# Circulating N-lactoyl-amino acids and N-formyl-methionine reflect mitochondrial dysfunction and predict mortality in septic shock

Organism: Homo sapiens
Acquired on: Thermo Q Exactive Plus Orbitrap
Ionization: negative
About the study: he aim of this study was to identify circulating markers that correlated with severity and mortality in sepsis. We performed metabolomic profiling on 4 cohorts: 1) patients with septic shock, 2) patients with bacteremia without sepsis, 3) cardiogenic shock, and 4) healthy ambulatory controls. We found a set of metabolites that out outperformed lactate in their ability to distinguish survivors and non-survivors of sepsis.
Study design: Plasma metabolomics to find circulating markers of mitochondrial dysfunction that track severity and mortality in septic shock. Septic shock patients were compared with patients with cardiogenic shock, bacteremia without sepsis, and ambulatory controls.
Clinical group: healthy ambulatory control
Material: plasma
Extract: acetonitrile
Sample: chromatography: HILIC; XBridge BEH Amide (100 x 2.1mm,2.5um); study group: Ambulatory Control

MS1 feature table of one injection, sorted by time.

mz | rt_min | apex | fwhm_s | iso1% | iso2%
228.062 | 5.92 | 2.4e5 | 7 | - | -
883.089 | 5.92 | 2.3e5 | 6 | - | -
146.059 | 5.92 | 2.2e5 | 5 | - | -
125.036 | 5.92 | 2.2e5 | 6 | - | -
280.979 | 5.92 | 2.1e5 | 17 | - | -
729.975 | 5.92 | 1.8e5 | 10 | - | -
229.044 | 5.92 | 1.4e5 | 7 | - | -
140.971 | 5.94 | 2.0e5 | 36 | - | -
141.964 | 5.94 | 1.7e5 | 36 | - | -
304.964 | 5.94 | 1.7e5 | 17 | - | -
504.056 | 5.94 | 1.6e5 | 8 | - | -
215.010 | 5.94 | 1.4e5 | 10 | - | -
318.069 | 5.96 | 5.4e5 | 11 | - | -
258.047 | 5.96 | 5.2e5 | 8 | - | -
400.071 | 5.96 | 3.4e5 | 6 | - | -
340.050 | 5.96 | 3.0e5 | 10 | - | -
141.041 | 5.98 | 6.0e5 | 23 | - | -
140.992 | 5.98 | 5.9e5 | 8 | - | -
140.995 | 5.98 | 3.3e5 | 13 | - | -
596.053 | 5.98 | 3.1e5 | 7 | - | -
211.030 | 5.98 | 2.8e5 | 8 | - | -
208.020 | 5.98 | 2.6e5 | 5 | - | -
517.060 | 5.99 | 6.8e5 | 7 | - | -
223.031 | 5.99 | 6.5e5 | 14 | - | -
514.050 | 5.99 | 5.9e5 | 7 | - | -
599.064 | 5.99 | 5.7e5 | 7 | - | -
304.851 | 5.99 | 3.6e5 | 18 | - | -
681.067 | 5.99 | 3.1e5 | 5 | - | -
176.044 | 5.99 | 2.5e5 | 8 | - | -
172.033 | 5.99 | 2.5e5 | 8 | - | -
188.045 | 5.99 | 2.3e5 | 9 | - | -
126.017 | 5.99 | 1.9e5 | 7 | - | -
234.070 | 5.99 | 1.8e5 | 5 | - | -
84.991 | 5.99 | 1.1e5 | 15 | - | -
106.042 | 5.99 | 1.0e5 | 7 | - | -
295.052 | 6.01 | 4.2e5 | 8 | - | -
377.055 | 6.01 | 4.2e5 | 7 | - | -
459.059 | 6.01 | 2.9e5 | 10 | - | -
113.036 | 6.01 | 2.5e5 | 6 | - | -
541.061 | 6.01 | 2.1e5 | 6 | - | -
482.074 | 6.01 | 1.9e5 | 10 | - | -
710.982 | 6.01 | 1.5e5 | 8 | - | -
763.962 | 6.01 | 1.5e5 | 9 | - | -
538.020 | 6.01 | 9.9e4 | 12 | - | -
222.912 | 6.03 | 2.9e5 | 18 | - | -
114.020 | 6.03 | 2.1e5 | 9 | - | -
106.986 | 6.05 | 5.0e5 | 22 | - | -
319.052 | 6.05 | 4.0e5 | 6 | - | -
401.055 | 6.05 | 2.7e5 | 5 | - | -
193.035 | 6.05 | 2.4e5 | 6 | - | -
109.986 | 6.05 | 1.7e5 | 33 | - | -
204.970 | 6.05 | 1.4e5 | 8 | - | -
87.045 | 6.05 | 1.4e5 | 12 | - | -
111.020 | 6.05 | 1.2e5 | 15 | - | -
115.040 | 6.05 | 1.2e5 | 7 | - | -
90.019 | 6.05 | 1.0e5 | 8 | - | -
124.047 | 6.05 | 1.0e5 | 8 | - | -
247.985 | 6.07 | 1.7e5 | 11 | - | -
124.998 | 6.07 | 1.6e5 | 22 | - | -
129.056 | 6.07 | 1.3e5 | 9 | - | -
414.037 | 6.09 | 7.6e5 | 6 | - | -
307.115 | 6.09 | 5.3e5 | 6 | - | -
496.040 | 6.09 | 4.8e5 | 6 | - | -
128.035 | 6.09 | 4.4e5 | 7 | - | -
389.118 | 6.09 | 3.5e5 | 5 | - | -
102.056 | 6.09 | 3.4e5 | 5 | - | -
96.009 | 6.09 | 2.5e5 | 206 | - | -
372.026 | 6.09 | 1.8e5 | 12 | - | -
292.003 | 6.09 | 1.2e5 | 7 | - | -
131.083 | 6.11 | 7.2e5 | 6 | - | -
119.017 | 6.11 | 5.5e5 | 13 | - | -
250.081 | 6.11 | 4.2e5 | 6 | - | -
420.098 | 6.11 | 3.6e5 | 6 | - | -
338.095 | 6.11 | 3.5e5 | 6 | - | -
352.997 | 6.11 | 3.5e5 | 5 | - | -
168.078 | 6.11 | 3.4e5 | 6 | - | -
578.043 | 6.11 | 2.2e5 | 5 | - | -
343.124 | 6.13 | 4.3e5 | 5 | - | -
290.024 | 6.13 | 2.1e5 | 9 | - | -
329.988 | 6.13 | 1.7e5 | 9 | - | -
722.460 | 6.15 | 1.7e5 | 11 | - | -
774.942 | 6.17 | 1.6e5 | 10 | - | -
586.974 | 6.19 | 7.3e5 | 14 | - | -
493.994 | 6.19 | 6.4e5 | 21 | 31 | -
304.846 | 6.19 | 5.7e5 | 11 | - | -
803.961 | 6.19 | 4.7e5 | 10 | 54 | -
635.991 | 6.19 | 4.7e5 | 8 | - | -
236.016 | 6.19 | 1.7e5 | 13 | - | -
832.983 | 6.21 | 7.1e5 | 7 | - | -
751.481 | 6.21 | 5.8e5 | 7 | - | -
628.477 | 6.21 | 5.3e5 | 8 | - | -
222.909 | 6.21 | 4.5e5 | 17 | - | -
768.021 | 6.21 | 4.4e5 | 9 | 54 | -
647.972 | 6.21 | 4.3e5 | 10 | - | -
305.000 | 6.21 | 4.1e5 | 33 | - | -
850.022 | 6.21 | 4.1e5 | 7 | - | -
533.992 | 6.21 | 3.9e5 | 10 | - | -
79.451 | 6.21 | 3.8e5 | 8 | - | -
792.483 | 6.21 | 3.7e5 | 8 | - | -
386.774 | 6.21 | 3.4e5 | 18 | - | -
386.993 | 6.21 | 3.2e5 | 33 | - | -
938.946 | 6.21 | 2.9e5 | 10 | - | -
914.985 | 6.21 | 2.8e5 | 9 | 94 | -
676.992 | 6.21 | 2.8e5 | 10 | - | -
821.505 | 6.21 | 2.7e5 | 9 | - | -
874.486 | 6.21 | 2.7e5 | 8 | - | -
897.508 | 6.21 | 2.4e5 | 33 | - | -
96.759 | 6.21 | 2.4e5 | 34 | - | -
782.957 | 6.21 | 2.4e5 | 15 | - | -
468.694 | 6.21 | 2.2e5 | 8 | - | -
511.026 | 6.21 | 2.1e5 | 13 | - | -
996.988 | 6.21 | 1.9e5 | 6 | - | -
305.057 | 6.21 | 1.7e5 | 6 | - | -
117.259 | 6.21 | 1.5e5 | 13 | - | -
512.987 | 6.21 | 1.4e5 | 6 | - | -
123.956 | 6.21 | 1.2e5 | 16 | - | -
594.989 | 6.22 | 5.3e5 | 9 | - | -
885.964 | 6.22 | 3.4e5 | 10 | - | -
897.944 | 6.22 | 2.5e5 | 14 | - | -
362.982 | 6.22 | 2.5e5 | 9 | - | -
686.017 | 6.22 | 2.4e5 | 6 | - | -
587.476 | 6.22 | 2.4e5 | 23 | - | -
802.953 | 6.22 | 2.3e5 | 10 | - | -
554.040 | 6.22 | 2.3e5 | 7 | - | -
354.016 | 6.22 | 2.1e5 | 8 | - | -
140.009 | 6.22 | 1.6e5 | 16 | - | -
70.340 | 6.24 | 7.5e5 | 8 | - | -
532.983 | 6.24 | 6.6e5 | 21 | - | -
657.498 | 6.24 | 6.4e5 | 7 | - | -
616.496 | 6.24 | 5.8e5 | 10 | 38 | -
873.984 | 6.24 | 5.2e5 | 8 | - | -
717.044 | 6.24 | 4.9e5 | 9 | - | -
739.500 | 6.24 | 4.1e5 | 8 | - | -
545.972 | 6.24 | 3.7e5 | 7 | - | -
856.944 | 6.24 | 3.6e5 | 7 | - | -
979.948 | 6.24 | 3.3e5 | 10 | - | -
944.005 | 6.24 | 3.0e5 | 8 | - | -
575.495 | 6.24 | 3.0e5 | 10 | - | -
616.020 | 6.24 | 2.9e5 | 9 | - | -
966.958 | 6.24 | 2.7e5 | 17 | - | -
108.007 | 6.24 | 2.5e5 | 25 | - | -
932.026 | 6.24 | 2.5e5 | 5 | - | -
955.986 | 6.24 | 2.3e5 | 13 | - | -
126.006 | 6.24 | 2.0e5 | 37 | - | -
280.979 | 6.24 | 1.7e5 | 7 | - | -
886.467 | 6.24 | 1.4e5 | 11 | - | -
510.025 | 6.26 | 7.3e5 | 33 | - | -
534.016 | 6.26 | 5.6e5 | 8 | - | -
721.959 | 6.26 | 5.6e5 | 11 | - | -
862.001 | 6.26 | 5.3e5 | 8 | - | -
688.973 | 6.26 | 4.9e5 | 10 | - | -
729.975 | 6.26 | 4.4e5 | 7 | - | -
223.132 | 6.26 | 4.1e5 | 24 | - | -
838.042 | 6.26 | 4.0e5 | 5 | - | -
606.970 | 6.26 | 3.5e5 | 13 | - | -
553.988 | 6.26 | 3.5e5 | 10 | - | -
809.022 | 6.26 | 3.4e5 | 8 | - | -
347.020 | 6.26 | 3.1e5 | 16 | - | -
884.955 | 6.26 | 3.1e5 | 10 | - | -
113.993 | 6.26 | 3.0e5 | 9 | - | -
73.002 | 6.26 | 2.7e5 | 10 | - | -
639.956 | 6.26 | 2.7e5 | 15 | - | -
845.464 | 6.26 | 2.6e5 | 7 | 106 | -
673.028 | 6.26 | 2.6e5 | 8 | - | -
763.462 | 6.26 | 2.1e5 | 13 | - | -
442.992 | 6.26 | 1.9e5 | 13 | - | -
950.926 | 6.26 | 1.8e5 | 17 | - | -
263.020 | 6.26 | 1.5e5 | 6 | - | -
272.013 | 6.26 | 1.1e5 | 17 | - | -
450.980 | 6.28 | 6.4e5 | 22 | - | -
598.955 | 6.28 | 4.7e5 | 12 | - | -
81.991 | 6.28 | 3.3e5 | 37 | - | -
174.037 | 6.28 | 2.0e5 | 22 | - | -
565.969 | 6.28 | 1.9e5 | 10 | - | -
413.170 | 6.30 | 5.6e5 | 6 | - | -
663.047 | 6.30 | 5.6e5 | 5 | - | -
368.977 | 6.30 | 4.8e5 | 23 | - | -
286.974 | 6.30 | 3.9e5 | 18 | - | -
769.012 | 6.30 | 2.9e5 | 3 | - | -
401.130 | 6.30 | 2.8e5 | 5 | - | -
745.051 | 6.30 | 1.9e5 | 3 | - | -
341.109 | 6.30 | 1.5e5 | 7 | - | -
74.024 | 6.30 | 1.3e5 | 15 | - | -
90.019 | 6.30 | 9.7e4 | 23 | - | -
131.046 | 6.32 | 7.0e5 | 6 | - | -
166.984 | 6.32 | 6.5e5 | 5 | - | -
182.032 | 6.32 | 6.0e5 | 15 | - | -
87.009 | 6.32 | 5.3e5 | 6 | - | -
73.030 | 6.32 | 5.1e5 | 22 | - | -
174.088 | 6.32 | 4.5e5 | 3 | - | -
118.051 | 6.32 | 4.5e5 | 3 | - | -
113.024 | 6.32 | 3.6e5 | 7 | - | -
217.030 | 6.32 | 3.3e5 | 3 | - | -
621.036 | 6.32 | 3.3e5 | 5 | - | -
76.970 | 6.32 | 3.2e5 | 3 | - | -
131.083 | 6.32 | 2.6e5 | 5 | - | -
539.033 | 6.32 | 2.4e5 | 5 | - | -
687.008 | 6.32 | 2.3e5 | 3 | - | -
127.051 | 6.32 | 2.2e5 | 12 | - | -
457.031 | 6.32 | 2.2e5 | 5 | - | -
357.029 | 6.32 | 1.9e5 | 3 | - | -
176.044 | 6.32 | 1.8e5 | 11 | - | -
395.056 | 6.32 | 1.8e5 | 5 | - | -
164.978 | 6.32 | 1.8e5 | 12 | - | -
605.005 | 6.32 | 1.8e5 | 5 | - | -
131.035 | 6.32 | 1.7e5 | 23 | - | -
87.045 | 6.32 | 1.7e5 | 228 | - | -
84.009 | 6.32 | 1.7e5 | 3 | - | -
113.036 | 6.32 | 1.6e5 | 13 | - | -
227.005 | 6.32 | 1.6e5 | 3 | - | -
193.035 | 6.32 | 1.5e5 | 12 | - | -
126.017 | 6.32 | 1.2e5 | 89 | - | -
103.022 | 6.32 | 1.2e5 | 3 | - | -
253.032 | 6.32 | 1.1e5 | 5 | - | -
162.049 | 6.32 | 1.1e5 | 5 | - | -
123.048 | 6.32 | 9.1e4 | 17 | - | -
166.994 | 6.32 | 8.4e4 | 5 | - | -
857.064 | 6.32 | 8.2e4 | 5 | - | -
268.130 | 6.32 | 7.9e4 | 6 | - | -
439.032 | 6.32 | 7.1e4 | 5 | - | -
197.093 | 6.32 | 7.0e4 | 5 | - | -
110.072 | 6.32 | 5.8e4 | 8 | - | -
627.112 | 6.34 | 7.4e5 | 4 | 47 | 37
671.076 | 6.34 | 5.7e5 | 5 | 54 | 40
693.058 | 6.34 | 4.8e5 | 5 | 60 | 37
165.040 | 6.34 | 3.7e5 | 13 | - | -
147.030 | 6.34 | 3.7e5 | 8 | - | -
351.009 | 6.34 | 2.2e5 | 6 | - | -
431.022 | 6.34 | 1.6e5 | 6 | - | -
733.050 | 6.34 | 1.5e5 | 4 | - | -
293.176 | 6.34 | 1.5e5 | 8 | - | -
78.265 | 6.34 | 1.2e5 | 5 | - | -
109.041 | 6.34 | 9.5e4 | 22 | - | -
515.014 | 6.34 | 8.3e4 | 5 | - | -
158.989 | 6.34 | 8.2e4 | 22 | - | -
223.082 | 6.34 | 7.2e4 | 15 | - | -
110.009 | 6.34 | 6.9e4 | 5 | - | -
177.040 | 6.34 | 6.9e4 | 6 | - | -
391.001 | 6.34 | 6.6e4 | 6 | - | -
268.055 | 6.34 | 6.1e4 | 5 | - | -
175.072 | 6.34 | 5.5e4 | 5 | - | -
644.997 | 6.34 | 5.4e4 | 6 | - | -
132.030 | 6.36 | 4.1e5 | 22 | - | -
115.004 | 6.36 | 2.2e5 | 8 | - | -
135.027 | 6.36 | 2.2e5 | 10 | - | -
117.016 | 6.36 | 2.1e5 | 8 | - | -
201.026 | 6.36 | 2.0e5 | 8 | - | -
80.012 | 6.36 | 1.6e5 | 13 | - | -
341.999 | 6.36 | 1.6e5 | 5 | - | -
261.073 | 6.36 | 1.4e5 | 6 | - | -
114.020 | 6.36 | 1.3e5 | 24 | - | -
92.043 | 6.36 | 5.3e4 | 5 | - | -
122.968 | 6.38 | 5.2e4 | 9 | - | -
499.218 | 6.38 | 4.9e4 | 10 | - | -
562.995 | 6.38 | 4.0e4 | 5 | - | -
83.025 | 6.40 | 6.7e5 | 18 | - | -
204.971 | 6.40 | 4.0e5 | 17 | - | -
111.020 | 6.40 | 9.5e4 | 22 | - | -
396.114 | 6.40 | 8.6e4 | 5 | - | -
188.939 | 6.40 | 5.4e4 | 10 | - | -
149.045 | 6.40 | 5.2e4 | 13 | - | -
110.025 | 6.40 | 4.3e4 | 20 | - | -
165.019 | 6.40 | 4.2e4 | 18 | - | -
239.040 | 6.40 | 3.8e4 | 9 | - | -
100.986 | 6.42 | 6.8e5 | 16 | - | -
126.905 | 6.42 | 7.6e4 | 20 | - | -
103.004 | 6.42 | 6.5e4 | 20 | - | -
134.047 | 6.42 | 6.0e4 | 15 | - | -
138.020 | 6.42 | 4.1e4 | 20 | - | -
127.948 | 6.42 | 4.1e4 | 5 | - | -
171.103 | 6.42 | 3.4e4 | 18 | - | -
154.057 | 6.42 | 3.3e4 | 7 | - | -
255.048 | 6.44 | 1.2e5 | 7 | - | -
310.935 | 6.44 | 6.7e4 | 7 | - | -
162.960 | 6.44 | 5.7e4 | 10 | - | -
184.073 | 6.44 | 3.9e4 | 7 | - | -
256.236 | 6.44 | 2.9e4 | 16 | - | -
92.035 | 6.46 | 7.3e5 | 18 | - | -
353.149 | 6.46 | 6.3e5 | 15 | - | -
233.078 | 6.46 | 4.8e5 | 9 | 9 | -
215.068 | 6.46 | 4.4e5 | 7 | 8 | -
389.126 | 6.46 | 2.7e5 | 12 | - | -
229.094 | 6.46 | 2.5e5 | 13 | - | -
255.060 | 6.46 | 1.9e5 | 7 | - | -
508.218 | 6.46 | 1.7e5 | 11 | - | -
270.943 | 6.46 | 1.3e5 | 12 | - | -
352.946 | 6.46 | 1.2e5 | 13 | - | -
434.949 | 6.46 | 1.2e5 | 13 | - | -
285.990 | 6.46 | 1.0e5 | 12 | - | -
391.123 | 6.46 | 9.5e4 | 11 | - | -
352.146 | 6.46 | 9.5e4 | 9 | - | -
144.976 | 6.46 | 9.0e4 | 15 | - | -
335.139 | 6.46 | 8.7e4 | 13 | - | -
435.152 | 6.46 | 8.7e4 | 9 | - | -
277.042 | 6.46 | 7.6e4 | 6 | - | -
262.955 | 6.46 | 7.5e4 | 11 | - | -
173.957 | 6.46 | 6.7e4 | 7 | - | -
392.938 | 6.46 | 6.7e4 | 10 | - | -
474.941 | 6.46 | 6.7e4 | 7 | - | -
146.966 | 6.46 | 6.5e4 | 7 | - | -
415.142 | 6.46 | 6.3e4 | 9 | - | -
325.114 | 6.46 | 6.0e4 | 5 | - | -
139.026 | 6.46 | 5.0e4 | 11 | - | -
556.944 | 6.46 | 4.8e4 | 6 | - | -
458.911 | 6.46 | 4.1e4 | 6 | - | -
384.951 | 6.46 | 4.1e4 | 6 | - | -
388.123 | 6.46 | 3.8e4 | 6 | - | -
622.916 | 6.46 | 3.5e4 | 6 | - | -
638.946 | 6.46 | 3.4e4 | 5 | - | -
122.036 | 6.46 | 3.2e4 | 17 | - | -
359.045 | 6.46 | 3.2e4 | 5 | - | -
680.958 | 6.46 | 3.1e4 | 5 | - | -
541.199 | 6.46 | 3.1e4 | 6 | - | -
172.958 | 6.48 | 6.3e5 | 10 | - | -
185.076 | 6.48 | 5.6e5 | 11 | - | -
416.145 | 6.48 | 4.3e5 | 9 | - | -
96.960 | 6.48 | 3.8e5 | 5 | - | -
154.947 | 6.48 | 1.2e5 | 9 | - | -
182.989 | 6.48 | 1.1e5 | 13 | - | -
220.945 | 6.48 | 5.4e4 | 13 | - | -
344.958 | 6.48 | 5.4e4 | 11 | - | -
174.955 | 6.48 | 4.8e4 | 7 | - | -
171.041 | 6.48 | 4.6e4 | 10 | - | -
257.126 | 6.48 | 4.3e4 | 6 | - | -
302.948 | 6.48 | 3.8e4 | 9 | - | -
199.170 | 6.48 | 3.5e4 | 17 | - | -
412.167 | 6.48 | 3.0e4 | 7 | - | -
344.006 | 6.50 | 2.6e5 | 7 | - | -
166.013 | 6.50 | 1.2e5 | 9 | - | -
165.005 | 6.50 | 5.1e4 | 15 | - | -
365.988 | 6.50 | 4.4e4 | 9 | - | -
157.994 | 6.50 | 4.0e4 | 18 | - | -
166.062 | 6.50 | 3.1e4 | 18 | - | -
274.105 | 6.52 | 4.3e5 | 6 | 9 | -
318.020 | 6.52 | 9.9e4 | 10 | - | -
342.998 | 6.52 | 7.1e4 | 9 | - | -
388.913 | 6.52 | 6.1e4 | 7 | - | -
122.976 | 6.52 | 3.0e4 | 7 | - | -
178.963 | 6.54 | 6.3e5 | 6 | - | -
85.005 | 6.54 | 3.7e5 | 164 | - | -
240.938 | 6.54 | 2.3e5 | 7 | - | -
114.933 | 6.54 | 1.1e5 | 6 | - | -
180.943 | 6.54 | 7.2e4 | 7 | - | -
119.976 | 6.54 | 4.8e4 | 9 | - | -
530.970 | 6.54 | 4.3e4 | 5 | - | -
446.954 | 6.54 | 4.0e4 | 7 | - | -
256.912 | 6.54 | 3.3e4 | 6 | - | -
136.040 | 6.54 | 3.2e4 | 17 | - | -
238.892 | 6.56 | 6.4e5 | 6 | - | -
97.960 | 6.56 | 5.6e5 | 5 | - | -
260.873 | 6.56 | 5.3e5 | 7 | - | -
88.988 | 6.56 | 4.5e5 | 5 | - | -
336.859 | 6.56 | 4.2e5 | 5 | - | -
79.957 | 6.56 | 3.2e5 | 5 | - | -
358.841 | 6.56 | 2.7e5 | 5 | - | -
456.808 | 6.56 | 2.4e5 | 5 | - | -
342.877 | 6.56 | 2.4e5 | 7 | - | -
218.905 | 6.56 | 2.3e5 | 5 | - | -
380.823 | 6.56 | 2.2e5 | 6 | - | -
402.805 | 6.56 | 2.0e5 | 6 | - | -
478.790 | 6.56 | 1.7e5 | 5 | - | -
111.009 | 6.56 | 1.4e5 | 11 | - | -
411.021 | 6.56 | 1.3e5 | 6 | - | -
120.938 | 6.56 | 1.3e5 | 7 | - | -
331.839 | 6.56 | 1.2e5 | 5 | - | -
544.736 | 6.56 | 1.2e5 | 6 | - | -
484.808 | 6.56 | 1.2e5 | 6 | - | -
134.916 | 6.56 | 1.1e5 | 6 | - | -
232.883 | 6.56 | 1.0e5 | 5 | - | -
157.123 | 6.56 | 9.4e4 | 21 | - | -
522.754 | 6.56 | 9.1e4 | 5 | - | -
424.880 | 6.56 | 8.5e4 | 6 | - | -
500.771 | 6.56 | 8.3e4 | 5 | - | -
136.953 | 6.56 | 7.9e4 | 6 | - | -
276.847 | 6.56 | 7.4e4 | 6 | - | -
142.051 | 6.56 | 6.6e4 | 6 | - | -
433.002 | 6.56 | 6.5e4 | 6 | - | -
227.087 | 6.56 | 6.3e4 | 22 | - | -
105.047 | 6.56 | 5.9e4 | 17 | - | -
338.855 | 6.56 | 5.3e4 | 5 | - | -
95.952 | 6.56 | 5.2e4 | 5 | - | -
394.005 | 6.56 | 5.2e4 | 5 | - | -
240.887 | 6.56 | 4.8e4 | 6 | - | -
254.865 | 6.56 | 4.6e4 | 5 | - | -
262.869 | 6.56 | 4.5e4 | 6 | - | -
288.950 | 6.56 | 4.2e4 | 6 | - | -
132.020 | 6.56 | 3.5e4 | 18 | - | -
85.030 | 6.58 | 6.2e5 | 9 | - | -
190.036 | 6.58 | 5.4e5 | 6 | - | -
240.007 | 6.58 | 1.5e5 | 6 | - | -
236.988 | 6.58 | 1.2e5 | 4 | - | -
92.026 | 6.58 | 6.8e4 | 20 | - | -
382.869 | 6.58 | 6.6e4 | 7 | - | -
236.078 | 6.58 | 6.2e4 | 9 | - | -
200.986 | 6.58 | 5.8e4 | 5 | - | -
454.984 | 6.58 | 4.8e4 | 6 | - | -
358.851 | 6.58 | 4.5e4 | 6 | - | -
210.972 | 6.58 | 3.6e4 | 10 | - | -
476.966 | 6.58 | 3.4e4 | 7 | - | -
192.911 | 6.58 | 3.0e4 | 9 | - | -
